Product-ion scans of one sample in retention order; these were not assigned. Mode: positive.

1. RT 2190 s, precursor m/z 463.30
strong (>30%): 463.30
medium (5-30%): 80.70 120.09 120.99 139.11 163.07 226.06 231.13 232.14 276.63 281.25 283.25 301.13 313.15 398.10 401.25 441.29 461.28

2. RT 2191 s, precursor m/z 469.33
strong (>30%): 82.97 265.96 378.71 467.53 469.33
medium (5-30%): 235.59 272.24 274.30 319.32 401.26 425.08 466.11 466.54 466.70 467.34 467.80 469.27 469.40

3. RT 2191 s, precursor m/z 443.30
strong (>30%): 120.23 149.03 179.02 227.03 305.25 344.01 351.20 440.38 441.14 441.26 443.28 443.31 443.34
medium (5-30%): 52.55 121.97 169.03 373.24 439.63

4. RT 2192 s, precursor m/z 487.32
strong (>30%): 487.32
medium (5-30%): 321.15 485.29
weak (<5%): 96.90 119.09 202.91 213.16 241.53 241.91 287.15 362.17 396.17 452.11 463.58 472.30 473.79 483.25 484.37

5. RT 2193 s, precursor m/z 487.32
strong (>30%): 487.32
medium (5-30%): 287.15 313.16 485.79
weak (<5%): 111.05 138.09 182.05 333.17 333.47 335.76 341.16 363.22 398.27 417.22 454.28 467.30 480.61 485.19

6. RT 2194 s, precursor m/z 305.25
strong (>30%): 137.01 285.17 303.18 305.16 305.24 305.30
medium (5-30%): 162.55 171.01 182.32 201.12 205.11 214.24 221.12 223.12 238.09 239.12 282.68 303.25

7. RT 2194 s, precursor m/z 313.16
strong (>30%): 177.13 313.16
medium (5-30%): 67.09 95.03 137.01 198.58 204.09 204.59 205.19 207.03 214.59 245.16 266.99 269.64 280.23 313.10 313.21 313.37

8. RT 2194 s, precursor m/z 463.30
strong (>30%): 313.16 463.31
medium (5-30%): 158.97 189.05 227.19 229.21 256.31 281.23 295.20 379.16 383.12 395.25 408.23 422.83 431.84 440.31 460.28 461.29

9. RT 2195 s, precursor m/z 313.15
strong (>30%): 177.12 313.16
medium (5-30%): 66.42 105.07 106.66 133.07 137.01 163.03 169.13 238.06 256.12 271.20 279.66 289.16 292.66 293.12 306.73 312.99

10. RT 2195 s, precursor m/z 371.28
strong (>30%): 289.56 359.89 368.35 371.28
medium (5-30%): 260.93 313.21 314.16 318.00 327.17 332.21 337.24 342.28 350.27 353.76 368.29 368.43 369.29 371.17

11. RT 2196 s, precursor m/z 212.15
strong (>30%): 116.99 124.00 157.04 162.12 162.95 166.94 173.96 180.07 180.57 191.10 191.60 194.13 198.09 198.15 200.09 210.13 212.15 212.20

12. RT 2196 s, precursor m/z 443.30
strong (>30%): 443.30
medium (5-30%): 127.92 135.17 166.09 210.77 249.17 251.16 282.07 288.92 291.31 297.23 323.17 393.18 408.59 422.83 423.32 428.37 443.08

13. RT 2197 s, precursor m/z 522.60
strong (>30%): 479.08 480.08 481.08 522.60
medium (5-30%): 208.99 298.33 309.21 313.16 342.28 355.14 378.57 411.16 464.07 498.53 501.88 507.50 519.83 522.28

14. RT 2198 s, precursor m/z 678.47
strong (>30%): 133.10 134.10 165.10 233.07 291.23 293.21 325.28 453.80 542.93 609.34 610.32 658.08 658.43 673.46 676.39 678.41 678.47 678.52

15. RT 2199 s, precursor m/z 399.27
strong (>30%): 399.27
medium (5-30%): 97.99 119.09 164.98 168.08 221.15 231.16 238.10 247.20 284.19 301.16 333.29 341.30 347.01 376.23 377.21 379.79 397.26

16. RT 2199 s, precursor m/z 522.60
strong (>30%): 520.33 522.60
medium (5-30%): 223.10 227.19 333.10 340.87 359.05 382.08 419.74 478.82 479.09 480.09 490.30 498.52 507.48 507.51 519.96 520.27

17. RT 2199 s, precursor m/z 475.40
strong (>30%): 121.07 137.01 146.09 153.01 154.01 221.10 257.94 315.44 337.24 345.49 394.33 412.22 430.21 457.36 459.38 472.21 473.77 475.40

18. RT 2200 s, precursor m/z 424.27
strong (>30%): 227.20 403.36 424.27
medium (5-30%): 103.85 115.50 133.05 134.04 150.05 153.04 171.02 218.93 293.24 307.88 320.21 359.14 383.20 414.90 421.87

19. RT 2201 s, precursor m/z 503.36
strong (>30%): 503.35
medium (5-30%): 123.12 155.06 186.09 215.97 252.87 381.20 385.29 444.30 460.84 483.37 483.94 496.64 500.33 501.23 501.27 501.30 503.42

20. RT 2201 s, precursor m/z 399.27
strong (>30%): 399.27
medium (5-30%): 151.03 193.90 197.98 212.65 265.94 294.32 350.87 357.81 363.21 374.68 379.31 381.03 388.70 388.89 396.35 397.30 399.36

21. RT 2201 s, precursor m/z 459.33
strong (>30%): 459.33
medium (5-30%): 134.09 142.44 240.92 263.66 309.22 313.15 315.19 322.19 348.69 349.35 389.72 399.30 424.27 446.71 457.30 457.39 459.16

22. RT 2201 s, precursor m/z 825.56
strong (>30%): 226.96 256.25 404.80 437.92 449.90 602.28 723.36 757.52 822.41 825.54
medium (5-30%): 130.01 200.01 522.45 530.04 733.84 794.41 821.55 822.01

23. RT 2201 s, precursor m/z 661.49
strong (>30%): 92.06 177.11 221.13 247.22 284.26 398.76 471.06 494.70 643.42 658.09 661.48
medium (5-30%): 199.17 226.80 340.47 590.35 658.20 659.40 661.23

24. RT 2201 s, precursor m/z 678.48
strong (>30%): 147.16 494.03 527.12 536.30 605.84 607.35 609.33 610.33 658.10 658.40 659.05 675.37 675.45 675.51 675.93 676.76 678.48 678.53

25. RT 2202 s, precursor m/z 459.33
strong (>30%): 459.33
medium (5-30%): 62.43 111.05 157.01 251.08 259.43 281.95 293.72 312.14 315.18 322.69 327.76 330.19 348.22 436.84 456.25 459.21 459.27

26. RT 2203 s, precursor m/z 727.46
strong (>30%): 727.46
medium (5-30%): 238.10 283.07 305.15 373.60 430.84 461.32 559.85 566.82 567.40 575.40 645.54 656.75 685.38 698.40 707.77 725.46 727.62

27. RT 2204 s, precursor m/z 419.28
strong (>30%): 227.20 419.28
medium (5-30%): 149.02 163.07 188.13 240.92 254.14 269.63 275.14 299.37 308.90 351.25 357.18 357.26 358.84 385.19 400.31 419.35

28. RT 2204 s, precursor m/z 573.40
strong (>30%): 177.10 245.14 247.20 284.18 320.90 332.18 371.15 393.86 408.13 438.85 452.39 483.97 491.29 520.35 525.29 555.67 571.32 573.38

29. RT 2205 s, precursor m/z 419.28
strong (>30%): 166.09 330.91 419.28
medium (5-30%): 150.98 189.04 216.92 226.89 227.20 232.35 265.65 291.23 351.27 373.20 390.89 413.87 416.75 417.30 419.20

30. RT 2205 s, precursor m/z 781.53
strong (>30%): 319.25 399.89 609.33 622.91 735.27 736.81 738.81 740.80 778.39 779.53 781.53
medium (5-30%): 69.55 256.26 392.85 459.27 720.11 732.31 736.01

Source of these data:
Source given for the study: mouse
Acquired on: maXis
Data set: Autism MIA mouse model 20140808
